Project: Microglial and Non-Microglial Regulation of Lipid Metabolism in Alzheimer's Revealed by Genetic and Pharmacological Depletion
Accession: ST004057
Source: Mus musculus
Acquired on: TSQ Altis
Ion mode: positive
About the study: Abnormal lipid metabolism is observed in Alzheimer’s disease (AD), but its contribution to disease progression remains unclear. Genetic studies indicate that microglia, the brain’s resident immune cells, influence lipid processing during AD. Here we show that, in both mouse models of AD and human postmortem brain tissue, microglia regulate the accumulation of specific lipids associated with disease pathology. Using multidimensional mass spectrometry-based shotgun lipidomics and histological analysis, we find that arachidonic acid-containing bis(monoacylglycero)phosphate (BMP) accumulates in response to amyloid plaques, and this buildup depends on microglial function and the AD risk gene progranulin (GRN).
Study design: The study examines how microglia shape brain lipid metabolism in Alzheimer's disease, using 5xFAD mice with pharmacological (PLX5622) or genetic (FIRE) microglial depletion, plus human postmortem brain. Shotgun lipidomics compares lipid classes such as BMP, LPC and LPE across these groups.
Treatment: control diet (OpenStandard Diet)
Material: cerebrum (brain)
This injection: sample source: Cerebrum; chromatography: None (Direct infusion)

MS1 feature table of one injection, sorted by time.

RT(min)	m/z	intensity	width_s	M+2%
0.06	550.7	1.4e5	3	-
0.06	689.4	5.5e4	4	-
0.07	545.4	1.1e5	3	-
0.07	498.5	1.0e5	8	-
0.07	516.0	8.6e4	4	-
0.07	502.0	6.7e4	4	-
0.12	721.8	3.6e4	7	-
0.12	724.0	3.6e4	4	-
0.15	600.8	1.0e5	7	-
0.15	684.0	8.8e4	4	-
0.15	714.6	5.7e4	6	-
0.15	545.7	5.4e4	3	-
0.15	673.6	5.1e4	6	-
0.15	699.6	4.1e4	4	-
0.17	524.0	1.4e5	6	-
0.17	823.7	2.9e4	4	-
0.19	750.1	3.4e4	4	-
0.21	519.8	2.5e5	4	-
0.21	547.8	1.2e5	7	-
0.21	559.8	1.1e5	4	-
0.21	716.0	8.3e4	5	-
0.21	703.9	7.8e4	3	-
0.21	705.8	7.4e4	7	-
0.21	670.6	6.3e4	7	-
0.21	747.7	5.4e4	7	-
0.21	608.6	4.9e4	6	-
0.21	797.9	3.8e4	5	-
0.21	711.7	3.2e4	8	-
0.21	792.1	3.0e4	6	-
0.22	610.8	1.2e5	4	-
0.22	523.4	8.6e4	4	-
0.22	828.7	4.3e4	4	-
0.22	820.1	2.7e4	4	-
0.23	661.0	1.0e5	7	-
0.23	719.2	6.9e4	4	-
0.23	670.9	5.3e4	7	-
